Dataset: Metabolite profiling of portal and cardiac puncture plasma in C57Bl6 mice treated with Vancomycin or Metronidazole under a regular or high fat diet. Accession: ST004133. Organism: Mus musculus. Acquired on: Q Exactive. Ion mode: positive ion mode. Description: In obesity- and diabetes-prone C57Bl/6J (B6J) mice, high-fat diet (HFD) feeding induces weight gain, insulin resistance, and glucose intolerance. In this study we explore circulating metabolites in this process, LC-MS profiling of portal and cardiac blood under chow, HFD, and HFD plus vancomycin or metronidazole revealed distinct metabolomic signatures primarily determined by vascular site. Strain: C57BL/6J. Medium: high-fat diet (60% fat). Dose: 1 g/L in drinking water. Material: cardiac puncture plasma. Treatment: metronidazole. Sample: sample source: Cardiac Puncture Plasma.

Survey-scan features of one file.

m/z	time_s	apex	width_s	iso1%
268.102	305	7.1e7	5	11
79.021	306	2.9e8	2	-
80.024	308	5.5e6	1	-
80.024	308	5.1e6	2	-
79.021	310	2.1e8	2	-
81.016	310	1.1e7	1	-
203.051	310	6.6e6	6	6
81.016	311	9.6e6	3	-
79.021	311	1.8e8	1	-
79.021	313	1.7e8	3	-
257.072	313	1.1e7	8	9
81.016	314	8.5e6	3	-
79.021	316	1.4e8	1	-
79.021	316	1.4e8	1	-
79.021	319	1.2e8	2	-
79.021	322	1.0e8	2	2
79.021	323	9.7e7	2	-
79.021	324	9.1e7	5	2
244.077	327	4.0e6	5	8
81.017	328	3.9e6	2	-
79.021	329	7.5e7	3	-
776.551	330	6.2e6	3	50
752.551	331	3.6e6	3	51
748.520	332	6.2e6	3	47
136.061	333	6.3e6	1	-
136.061	334	7.5e6	3	6
778.567	334	4.4e6	3	52
766.530	334	3.2e6	4	47
326.375	334	2.2e7	3	23
768.546	334	5.7e6	4	47
764.515	335	7.0e6	3	47
754.567	335	3.1e6	4	45
360.359	337	6.2e6	4	26
298.344	337	7.2e6	3	20
79.021	338	5.2e7	2	-
79.021	339	5.0e7	4	0
744.547	339	5.6e6	3	48
332.328	339	2.9e7	3	25
79.021	343	4.9e7	2	-
304.297	343	7.3e6	3	21
494.209	343	9.5e6	9	26
79.021	344	4.7e7	5	-
368.422	347	4.7e6	3	26
79.021	348	4.2e7	1	-
79.021	351	3.8e7	3	-
130.158	353	3.7e6	12	-
79.021	354	3.7e7	3	-
74.096	355	3.2e6	3	-
230.246	357	3.8e6	3	15
214.251	357	1.2e7	3	14
309.055	358	7.6e6	4	11
74.096	359	3.4e6	5	-
74.096	360	3.4e6	3	-
79.021	360	3.0e7	5	0
244.091	360	8.0e6	5	10
112.050	360	6.5e6	5	5
487.175	360	5.0e6	4	-
217.153	360	4.9e6	6	11
266.073	362	6.2e6	3	10
387.081	363	1.4e8	3	19
130.158	364	1.3e8	4	9
74.096	364	3.2e6	2	-
302.212	365	3.5e6	3	18
79.021	365	2.7e7	2	0
203.138	366	1.2e7	4	9
228.267	366	5.1e6	3	14
74.096	366	3.8e6	3	-
79.021	367	2.5e7	2	-
112.050	368	4.3e6	4	5
223.106	368	3.6e6	4	11
79.021	369	2.4e7	2	-
74.096	370	4.3e6	5	-
150.057	371	4.4e6	3	7
246.077	373	1.5e7	5	-
103.053	373	4.2e6	2	-
188.024	374	8.0e6	2	-
247.069	374	7.2e6	5	-
245.074	374	1.6e8	5	-
121.087	374	5.6e6	2	-
167.015	374	4.7e6	5	-
204.048	375	7.6e9	5	8
104.061	375	2.0e7	3	9
417.128	375	4.0e6	3	-
187.021	375	1.1e8	4	7
126.021	375	6.2e7	2	-
222.058	375	8.2e6	3	-
228.047	375	3.7e7	5	13
103.053	375	6.0e6	3	-
121.087	375	6.1e6	1	-
329.061	376	1.5e8	3	11
454.075	376	3.1e6	3	-
204.060	376	2.4e7	4	-
704.101	376	6.1e6	2	25
579.089	376	5.4e6	3	-
126.021	378	2.7e8	4	0
127.024	378	6.6e6	3	-
251.035	378	3.6e7	3	4
501.063	378	4.0e6	2	16
135.080	378	6.1e6	1	-
526.290	378	5.8e6	3	25
148.003	379	9.3e6	5	-
135.080	379	6.8e6	2	8
79.021	379	1.9e7	2	-
502.290	380	5.9e6	3	24
216.067	381	8.3e6	3	9
79.021	381	1.8e7	2	-
74.096	381	5.2e6	8	-
160.075	383	6.2e6	2	11
478.290	383	3.7e6	3	25
177.101	383	3.3e6	3	11
202.052	384	2.2e8	4	8
243.078	384	1.3e7	5	9
403.096	384	1.1e7	3	18
482.321	384	7.7e6	3	28
185.026	384	6.6e6	4	8
502.290	384	6.2e6	3	28
226.052	384	3.4e6	4	10
604.141	384	3.4e6	3	25
413.284	385	1.9e7	3	22
79.021	386	1.6e7	3	-
397.289	387	4.7e6	3	21
454.290	388	6.5e6	3	23
309.178	390	1.6e8	4	17
331.160	390	8.5e6	4	19
427.300	391	1.4e8	6	22
171.148	391	5.0e6	3	9
74.096	392	5.8e6	3	-
74.096	394	5.7e6	2	-
445.310	394	1.5e7	4	21
74.096	394	5.0e6	3	-
136.047	394	4.6e6	3	4
114.066	395	6.7e7	3	0
79.021	395	9.9e6	3	-
227.124	395	3.8e6	2	8
173.070	396	3.3e6	3	11
205.096	399	2.9e7	4	11
188.069	399	1.3e7	3	12
86.950	399	6.4e6	1	-
782.562	400	1.8e8	3	49
86.950	400	6.5e6	3	-
86.948	400	5.0e6	2	-
780.547	400	4.4e6	3	49
87.061	400	3.2e6	3	-
768.582	401	4.7e6	3	46
234.068	401	4.5e6	3	13
784.575	401	5.5e7	4	44
79.021	401	6.3e6	3	-
426.355	401	4.1e6	3	28
87.396	402	4.8e6	1	-
87.396	402	5.9e6	3	-
786.593	402	2.1e8	3	49
87.398	402	7.9e6	3	-
87.509	402	3.7e6	3	-
87.398	403	7.8e6	1	-
429.315	403	3.2e6	3	25
772.578	403	5.2e6	4	46
84.282	404	5.6e6	2	-
756.546	404	8.5e6	5	45
758.562	405	3.0e8	4	47
84.283	405	1.1e7	3	-
84.282	405	8.3e6	3	-
84.393	405	3.9e6	4	-
84.395	406	5.1e6	4	-
84.283	406	1.0e7	2	-
762.587	407	1.1e7	6	-
84.282	407	6.7e6	2	-
400.339	407	4.1e6	3	28
732.548	408	8.0e6	3	46
746.599	408	4.7e6	4	51
763.594	408	4.5e6	5	23
734.563	408	3.7e7	3	45
74.096	409	6.9e6	3	-
174.135	410	7.6e6	1	-
79.021	410	7.4e6	8	-
166.085	412	5.9e7	4	10
120.080	412	1.3e7	4	9
174.135	412	3.7e7	2	9
79.021	412	8.3e6	1	-
128.130	412	5.3e6	2	7
173.129	412	4.0e6	3	-
79.021	413	7.7e6	2	-
74.096	414	1.3e7	1	-
74.096	414	1.3e7	2	-
74.096	416	1.4e7	6	-
182.080	419	1.4e7	3	10
79.021	419	7.8e6	2	-
171.148	419	5.2e8	3	10
193.130	419	1.1e8	5	9
363.270	419	2.9e7	5	17
341.288	419	5.3e6	3	25
72.080	419	4.0e6	2	5
172.145	419	3.7e6	3	7
79.021	420	7.7e6	2	-
74.096	421	1.4e7	1	-
79.021	421	7.0e6	1	-
74.096	422	1.5e7	1	-
74.096	423	1.5e7	1	5
79.021	423	6.9e6	1	-
132.101	423	6.2e6	1	10
74.096	424	1.5e7	1	5
